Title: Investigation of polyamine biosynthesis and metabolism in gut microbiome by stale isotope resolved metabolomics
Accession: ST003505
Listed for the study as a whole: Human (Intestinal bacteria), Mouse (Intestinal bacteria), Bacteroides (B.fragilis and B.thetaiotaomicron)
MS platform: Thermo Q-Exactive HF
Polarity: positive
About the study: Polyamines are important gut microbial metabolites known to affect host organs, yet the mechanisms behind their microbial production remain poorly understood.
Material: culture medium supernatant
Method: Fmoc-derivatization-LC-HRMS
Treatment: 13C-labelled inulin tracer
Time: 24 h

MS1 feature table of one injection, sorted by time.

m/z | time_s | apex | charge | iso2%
179.1481 | 458 | 1.7e6 | - | -
104.0497 | 458 | 2.8e6 | - | -
133.1244 | 458 | 2.6e6 | - | -
79.0548 | 458 | 2.2e6 | - | -
358.2018 | 458 | 6.8e5 | - | -
83.0860 | 458 | 5.9e5 | - | -
195.0996 | 459 | 6.0e5 | - | -
294.1120 | 459 | 1.8e6 | - | -
180.0801 | 459 | 1.1e6 | - | -
447.3461 | 459 | 9.0e5 | - | -
163.1170 | 459 | 8.0e5 | - | -
98.0603 | 459 | 7.0e5 | - | -
359.2052 | 460 | 1.9e6 | - | -
177.0698 | 460 | 1.3e6 | - | -
257.0995 | 460 | 1.2e6 | - | -
388.1575 | 460 | 5.5e5 | - | -
89.0272 | 460 | 5.2e5 | - | -
160.0238 | 460 | 9.2e5 | - | -
91.9875 | 460 | 8.5e5 | - | -
729.2466 | 460 | 8.2e5 | - | -
166.0730 | 460 | 7.6e5 | - | -
139.0530 | 460 | 5.0e5 | - | -
195.0800 | 460 | 1.9e6 | - | -
611.2008 | 460 | 8.3e5 | - | -
152.0614 | 460 | 7.3e5 | - | -
196.0834 | 460 | 5.2e5 | - | -
79.0224 | 461 | 6.2e5 | - | -
165.0696 | 461 | 2.2e6 | - | -
83.0860 | 461 | 6.7e5 | - | -
167.0852 | 461 | 6.6e5 | - | -
183.0799 | 461 | 5.7e5 | - | -
130.1223 | 461 | 5.0e5 | - | -
151.0532 | 461 | 4.9e5 | - | -
180.1013 | 462 | 2.3e6 | - | -
356.1304 | 462 | 1.1e6 | - | -
176.0614 | 462 | 7.1e5 | - | -
130.1985 | 462 | 6.2e5 | - | -
445.1598 | 462 | 5.2e5 | - | -
313.1257 | 463 | 2.7e6 | 1 | -
387.1542 | 463 | 1.8e6 | - | -
130.1538 | 463 | 1.5e6 | - | -
552.6380 | 463 | 1.0e6 | - | -
355.2102 | 463 | 8.0e5 | - | -
295.1153 | 463 | 4.6e5 | - | -
356.2928 | 463 | 4.3e5 | - | -
91.0394 | 463 | 2.0e6 | - | -
207.1224 | 463 | 1.3e6 | - | -
179.0194 | 463 | 1.2e6 | - | -
447.3461 | 463 | 7.1e5 | - | -
149.0447 | 463 | 6.4e5 | - | -
130.1224 | 464 | 5.0e5 | - | -
90.0554 | 465 | 2.9e6 | - | -
209.0958 | 465 | 1.3e6 | - | -
189.1119 | 465 | 5.7e5 | - | -
450.2379 | 465 | 8.6e5 | 1 | -
171.1014 | 465 | 8.5e5 | - | -
153.0908 | 465 | 6.0e5 | - | -
253.0855 | 465 | 5.3e5 | - | -
95.0859 | 466 | 8.2e5 | - | -
149.0959 | 466 | 4.4e5 | - | -
133.1010 | 466 | 5.2e5 | - | -
268.1325 | 466 | 4.7e5 | - | -
90.0554 | 467 | 2.8e6 | 1 | -
130.1539 | 467 | 1.6e6 | - | -
733.1990 | 467 | 1.5e6 | 1 | 16
131.1560 | 467 | 9.6e5 | - | -
334.1043 | 468 | 1.1e6 | - | -
357.1800 | 468 | 8.2e5 | 1 | -
130.1188 | 468 | 6.1e5 | - | -
81.0704 | 468 | 2.0e6 | - | -
130.1217 | 468 | 5.2e5 | - | -
130.1544 | 469 | 1.6e6 | - | -
91.0394 | 469 | 1.5e6 | - | -
88.0761 | 469 | 6.1e5 | - | -
104.0497 | 469 | 3.0e6 | 1 | -
81.0704 | 469 | 2.3e6 | 1 | -
101.0964 | 469 | 1.6e6 | 1 | -
130.1988 | 469 | 6.0e5 | - | -
116.0527 | 469 | 1.8e6 | 1 | -
145.1221 | 469 | 5.5e5 | - | -
87.0809 | 470 | 9.2e5 | - | -
130.1543 | 470 | 1.7e6 | - | -
114.0915 | 470 | 3.0e6 | - | -
316.3204 | 470 | 1.8e6 | 1 | -
91.0394 | 471 | 1.8e6 | 1 | -
225.1957 | 471 | 6.0e5 | - | -
130.1187 | 471 | 5.8e5 | - | -
79.0548 | 471 | 1.7e6 | 1 | -
114.0915 | 472 | 2.9e6 | - | -
225.0425 | 472 | 4.6e5 | - | -
214.0893 | 472 | 1.4e6 | - | -
120.0655 | 472 | 6.6e5 | - | -
98.5123 | 472 | 5.0e5 | - | -
298.1433 | 473 | 2.0e6 | 1 | 23
130.1540 | 473 | 1.8e6 | - | -
130.1989 | 473 | 6.4e5 | - | -
76.0763 | 473 | 4.9e5 | - | -
300.2164 | 473 | 1.5e6 | 1 | -
115.1118 | 473 | 1.1e6 | 1 | -
151.1479 | 473 | 5.1e5 | - | -
272.1852 | 473 | 2.7e6 | 1 | -
102.1280 | 473 | 2.0e6 | - | -
195.1378 | 473 | 1.8e6 | 1 | -
130.1991 | 474 | 6.2e5 | - | -
88.1125 | 474 | 1.7e6 | - | -
277.1406 | 474 | 9.6e5 | 1 | -
128.1433 | 474 | 4.4e5 | - | -
172.1694 | 474 | 2.6e6 | - | -
323.1351 | 474 | 5.4e5 | - | -
179.1479 | 475 | 5.6e5 | - | -
136.0214 | 475 | 2.1e6 | - | -
130.1188 | 475 | 5.8e5 | - | -
130.1223 | 475 | 5.0e5 | - | -
109.1014 | 475 | 8.7e5 | - | -
275.2577 | 475 | 5.7e5 | - | -
378.1301 | 475 | 5.4e5 | - | -
179.0708 | 476 | 1.0e6 | - | -
104.0497 | 476 | 2.4e6 | - | -
375.1770 | 477 | 6.0e5 | 1 | -
224.1276 | 477 | 8.5e5 | - | -
278.0571 | 477 | 7.8e5 | - | -
259.0750 | 477 | 6.5e5 | 2 | -
97.0651 | 477 | 5.8e5 | - | -
295.2870 | 478 | 1.6e6 | - | -
479.1956 | 478 | 9.7e5 | 1 | -
177.0698 | 478 | 5.1e5 | - | -
302.2684 | 478 | 4.8e5 | - | -
180.0805 | 478 | 1.0e6 | - | -
447.3459 | 478 | 5.4e5 | 1 | -
104.0497 | 479 | 3.1e6 | - | -
79.0548 | 479 | 1.9e6 | - | -
191.0850 | 479 | 6.9e5 | - | -
176.0614 | 479 | 5.2e5 | - | -
81.0704 | 479 | 2.4e6 | - | -
129.1273 | 479 | 9.7e5 | - | -
389.1827 | 479 | 2.3e6 | 1 | -
130.1630 | 479 | 1.7e6 | - | -
173.1193 | 479 | 1.5e6 | - | -
118.0652 | 479 | 1.2e6 | - | -
85.0653 | 480 | 1.1e6 | - | -
165.0909 | 480 | 5.1e5 | - | -
181.0642 | 480 | 2.7e6 | - | -
182.0952 | 480 | 4.6e5 | - | -
180.0817 | 480 | 7.0e5 | - | -
87.0445 | 480 | 7.0e5 | - | -
297.2841 | 480 | 5.9e5 | - | -
125.0960 | 480 | 5.2e5 | - | -
539.1752 | 480 | 4.8e5 | - | -
378.6221 | 480 | 4.7e5 | - | -
130.1540 | 481 | 1.8e6 | - | -
214.1220 | 481 | 1.7e6 | 1 | -
179.0192 | 481 | 1.1e6 | - | -
131.1560 | 481 | 1.1e6 | 1 | -
365.1951 | 481 | 6.6e5 | - | -
400.2324 | 481 | 5.9e5 | 1 | -
405.1875 | 481 | 2.1e6 | 1 | -
130.1223 | 482 | 5.9e5 | - | -
373.3028 | 482 | 9.6e5 | - | -
383.2057 | 482 | 6.1e5 | - | -
135.0803 | 482 | 5.6e5 | - | -
181.0643 | 483 | 2.3e6 | - | -
217.1067 | 483 | 1.0e6 | - | -
320.0887 | 483 | 7.5e5 | 1 | -
182.0680 | 483 | 6.2e5 | - | -
130.1542 | 483 | 1.7e6 | - | -
100.0841 | 483 | 6.3e5 | - | -
315.1333 | 484 | 1.1e6 | 1 | -
87.0809 | 484 | 8.0e5 | 1 | -
130.1185 | 484 | 6.8e5 | - | -
133.1010 | 484 | 4.6e5 | - | -
121.0648 | 484 | 4.3e5 | - | -
88.1125 | 484 | 1.8e6 | - | -
120.0291 | 484 | 4.8e5 | - | -
153.0908 | 485 | 5.0e5 | - | -
128.1433 | 485 | 4.7e5 | - | -
101.0964 | 485 | 1.4e6 | 1 | -
91.0394 | 485 | 1.5e6 | - | -
130.1987 | 485 | 6.4e5 | 1 | -
351.1697 | 486 | 1.1e6 | - | -
193.1010 | 486 | 1.0e6 | - | -
139.1116 | 486 | 1.7e6 | - | -
173.1194 | 486 | 1.4e6 | - | -
368.2044 | 486 | 1.3e6 | - | -
367.2009 | 487 | 3.1e6 | - | -
370.2111 | 487 | 2.6e6 | 1 | 8
130.1542 | 487 | 1.8e6 | - | -
171.1126 | 487 | 1.2e6 | - | -
174.1227 | 487 | 8.3e5 | 1 | -
256.2993 | 487 | 6.8e5 | 1 | -
130.1188 | 487 | 6.6e5 | - | -
130.1544 | 487 | 2.3e6 | - | -
81.0704 | 488 | 2.3e6 | - | -
101.0964 | 488 | 1.6e6 | - | -
118.0863 | 488 | 1.2e6 | - | -
115.1119 | 488 | 1.2e6 | - | -
129.1274 | 489 | 7.4e5 | - | -
113.9638 | 489 | 4.7e5 | - | -
412.3203 | 489 | 2.0e6 | - | -
116.0527 | 490 | 1.7e6 | - | -
172.1523 | 490 | 5.1e5 | - | -
104.0497 | 490 | 2.6e6 | - | -
130.1545 | 490 | 1.8e6 | - | -
137.1322 | 490 | 1.0e6 | 1 | -
130.1654 | 490 | 1.4e6 | - | -
130.1990 | 490 | 7.4e5 | 1 | -
130.1671 | 490 | 5.5e5 | - | -
136.0214 | 491 | 1.9e6 | - | -
413.3237 | 491 | 5.2e5 | 1 | -
102.1280 | 491 | 1.9e6 | - | -
340.1537 | 491 | 2.4e6 | 1 | 4
91.0394 | 491 | 1.8e6 | - | -
118.0863 | 491 | 1.6e6 | 1 | -
108.0527 | 491 | 1.0e6 | - | -
130.1188 | 491 | 6.4e5 | - | -
139.1115 | 492 | 1.6e6 | - | -
385.2115 | 492 | 1.3e6 | - | -
100.0760 | 492 | 9.2e5 | - | -
362.1356 | 492 | 7.7e5 | 1 | -
219.0947 | 492 | 7.4e5 | - | -
89.0602 | 492 | 3.1e6 | - | -
130.1540 | 492 | 1.9e6 | - | -
130.1543 | 492 | 1.8e6 | - | -
131.1560 | 493 | 9.2e5 | - | -
91.0394 | 493 | 1.5e6 | 1 | -
130.1989 | 493 | 6.4e5 | - | -
98.5123 | 493 | 6.1e5 | - | -
102.1280 | 494 | 2.1e6 | - | -
102.0916 | 494 | 7.3e5 | - | -
130.1974 | 494 | 4.5e5 | - | -
88.1125 | 495 | 1.7e6 | - | -
130.1196 | 495 | 7.6e5 | - | -
130.1998 | 495 | 6.4e5 | - | -
136.0214 | 495 | 1.8e6 | - | -
91.0395 | 496 | 1.4e6 | - | -
172.1693 | 496 | 8.8e5 | 1 | -
79.0548 | 496 | 1.8e6 | - | -
213.0462 | 496 | 1.3e6 | 1 | 32
277.1794 | 496 | 7.0e5 | - | -
149.0447 | 496 | 6.2e5 | - | -
111.1170 | 496 | 4.4e5 | 1 | -
104.0497 | 497 | 2.7e6 | 1 | -
91.0394 | 497 | 1.6e6 | - | -
80.0500 | 497 | 1.4e6 | - | -
135.1166 | 497 | 1.1e6 | - | -
161.0958 | 497 | 5.9e5 | - | -
88.1125 | 497 | 1.6e6 | - | -
130.1542 | 498 | 2.1e6 | - | -
130.1222 | 498 | 4.8e5 | - | -
130.1545 | 498 | 2.0e6 | - | -
130.1989 | 499 | 6.9e5 | - | -
130.1187 | 500 | 7.6e5 | - | -
247.0861 | 500 | 6.6e5 | - | -
91.0394 | 500 | 1.5e6 | - | -
115.1118 | 500 | 1.1e6 | - | -
104.0497 | 501 | 2.3e6 | 1 | -
102.0916 | 501 | 7.4e5 | - | -
130.1220 | 501 | 5.1e5 | - | -
136.0213 | 501 | 1.9e6 | - | -
130.1990 | 501 | 7.3e5 | - | -
179.1063 | 501 | 5.1e5 | 1 | -
223.0960 | 501 | 4.6e5 | 1 | -
177.0544 | 502 | 1.6e6 | 1 | 3
139.1115 | 502 | 1.5e6 | - | -
136.0213 | 503 | 2.0e6 | - | -
102.1280 | 503 | 1.9e6 | - | -
101.0964 | 503 | 1.4e6 | - | -
91.0394 | 503 | 1.5e6 | - | -
131.1559 | 503 | 9.5e5 | - | -
131.1565 | 504 | 7.1e5 | - | -
130.1208 | 504 | 5.6e5 | 1 | -
81.0704 | 504 | 2.2e6 | - | -
130.1544 | 505 | 2.0e6 | - | -
130.1989 | 505 | 6.8e5 | - | -
351.1697 | 505 | 7.5e5 | 1 | -
101.0964 | 506 | 1.5e6 | - | -
136.0213 | 506 | 1.9e6 | - | -
91.0394 | 506 | 1.7e6 | - | -
104.0497 | 507 | 2.5e6 | - | -
81.0704 | 507 | 2.5e6 | - | -
130.1188 | 507 | 7.2e5 | - | -
87.0809 | 507 | 8.1e5 | - | -
130.1541 | 507 | 2.0e6 | - | -
91.0394 | 507 | 1.4e6 | - | -
195.0801 | 507 | 6.2e5 | 1 | -
415.2103 | 508 | 9.6e5 | - | -
149.0958 | 508 | 5.2e5 | - | -
199.1801 | 508 | 4.7e5 | - | -
136.0214 | 509 | 1.8e6 | - | -
91.0394 | 509 | 1.6e6 | - | -
209.0594 | 510 | 2.7e6 | 1 | -
116.0342 | 510 | 1.8e6 | - | -
241.0854 | 510 | 5.2e5 | - | -
149.0634 | 510 | 4.9e5 | - | -
87.0445 | 510 | 2.7e6 | - | -
196.0754 | 510 | 5.4e5 | - | -
115.1118 | 511 | 1.1e6 | - | -
81.0704 | 511 | 2.3e6 | - | -
136.0214 | 511 | 1.9e6 | - | -
79.0548 | 511 | 1.8e6 | - | -
383.2233 | 511 | 5.3e5 | - | -
187.1114 | 512 | 2.0e6 | 1 | -
115.0428 | 512 | 7.0e5 | - | -
327.0077 | 512 | 5.1e5 | - | -
105.0337 | 512 | 8.4e5 | - | -
130.1227 | 512 | 4.4e5 | - | -
566.1749 | 513 | 8.3e5 | - | -
394.1159 | 513 | 2.3e6 | - | -
115.0315 | 513 | 5.8e5 | - | -
370.1595 | 513 | 1.4e6 | - | -
123.0442 | 513 | 4.9e5 | - | -
381.2166 | 513 | 4.7e5 | - | -
115.0330 | 514 | 1.1e6 | - | -
97.0651 | 514 | 6.3e5 | - | -
101.0964 | 514 | 1.6e6 | - | -
409.0867 | 514 | 1.6e6 | - | -
91.9868 | 514 | 1.5e6 | - | -
179.0678 | 514 | 5.7e5 | - | -
348.1207 | 514 | 4.5e5 | - | -
328.1444 | 515 | 1.0e6 | - | -
224.1277 | 515 | 8.5e5 | - | -
150.0644 | 515 | 8.3e5 | - | -
565.6733 | 515 | 7.4e5 | - | -
152.0613 | 515 | 5.5e5 | - | -
297.2843 | 515 | 4.6e5 | - | -
756.2741 | 515 | 1.1e6 | - | -
762.2331 | 515 | 9.0e5 | - | -
373.3026 | 516 | 6.9e5 | - | -
194.0961 | 516 | 2.3e6 | - | -
295.2872 | 516 | 1.8e6 | - | -
92.5310 | 516 | 1.7e6 | - | -
573.6618 | 516 | 1.7e6 | - | -
371.1055 | 516 | 9.6e5 | - | -
176.0615 | 516 | 7.4e5 | - | -
193.0468 | 516 | 6.7e5 | - | -
160.0238 | 516 | 2.7e6 | - | -
165.0696 | 516 | 2.1e6 | - | -
177.0696 | 516 | 1.2e6 | - | -
417.1917 | 516 | 9.1e5 | - | -
212.1065 | 517 | 1.6e6 | - | -
137.1322 | 517 | 9.4e5 | - | -
447.3464 | 517 | 8.5e5 | - | -
371.1554 | 517 | 8.9e5 | - | -
574.1630 | 518 | 1.1e6 | 2 | -
338.1019 | 518 | 6.7e5 | - | -
179.0919 | 518 | 2.6e6 | - | -
115.0424 | 518 | 2.6e6 | - | -
370.1594 | 518 | 1.8e6 | - | -
130.1541 | 518 | 1.7e6 | - | -
115.0754 | 518 | 6.0e5 | - | -
100.0396 | 518 | 4.7e5 | - | -
149.9772 | 519 | 7.6e5 | - | -
192.0427 | 519 | 6.6e5 | - | -
192.0596 | 519 | 1.1e6 | - | -
373.0970 | 519 | 4.9e5 | - | -
115.0357 | 519 | 2.2e6 | - | -
761.2302 | 519 | 1.9e6 | - | -
370.3226 | 519 | 8.2e5 | - | -
167.0853 | 519 | 6.0e5 | - | -
85.0653 | 520 | 1.1e6 | - | -
115.0728 | 520 | 8.1e5 | - | -
137.0595 | 520 | 7.1e5 | - | -
179.1505 | 520 | 7.0e5 | - | -
87.0809 | 520 | 8.2e5 | - | -
566.1744 | 520 | 4.7e5 | - | -
104.0497 | 520 | 2.4e6 | - | -
91.0394 | 520 | 1.6e6 | - | -
80.0500 | 520 | 1.5e6 | - | -
294.1481 | 520 | 5.5e5 | - | -
224.0623 | 520 | 5.5e5 | - | -
196.0835 | 521 | 1.3e6 | - | -
239.0698 | 521 | 1.2e6 | - | -
121.1012 | 521 | 6.8e5 | - | -
130.1541 | 521 | 1.8e6 | - | -
123.1169 | 521 | 6.1e5 | - | -
130.1987 | 522 | 6.8e5 | - | -
108.0527 | 523 | 1.0e6 | - | -
199.1801 | 523 | 5.5e5 | - | -
355.0692 | 523 | 5.6e5 | - | -
143.1066 | 523 | 4.4e5 | - | -
130.1541 | 524 | 2.1e6 | - | -
118.0652 | 524 | 1.3e6 | 1 | -
124.0869 | 524 | 5.1e5 | - | -
114.0915 | 525 | 2.9e6 | - | -
130.1185 | 525 | 7.1e5 | - | -
88.1125 | 525 | 2.0e6 | - | -
80.0500 | 525 | 1.4e6 | - | -
102.1280 | 526 | 2.4e6 | - | -
130.1541 | 526 | 2.1e6 | - | -
130.1220 | 526 | 6.1e5 | - | -
130.1548 | 526 | 2.1e6 | - | -
116.0527 | 527 | 1.7e6 | - | -
79.0548 | 527 | 1.6e6 | 1 | 8
130.1988 | 527 | 7.4e5 | - | -
91.0394 | 528 | 1.5e6 | - | -
195.1377 | 528 | 1.2e6 | - | -
151.1479 | 528 | 5.7e5 | - | -
101.0964 | 528 | 1.4e6 | - | -
445.2115 | 528 | 1.1e6 | 1 | -
89.0601 | 529 | 3.0e6 | 1 | -
81.0704 | 529 | 2.1e6 | - | -
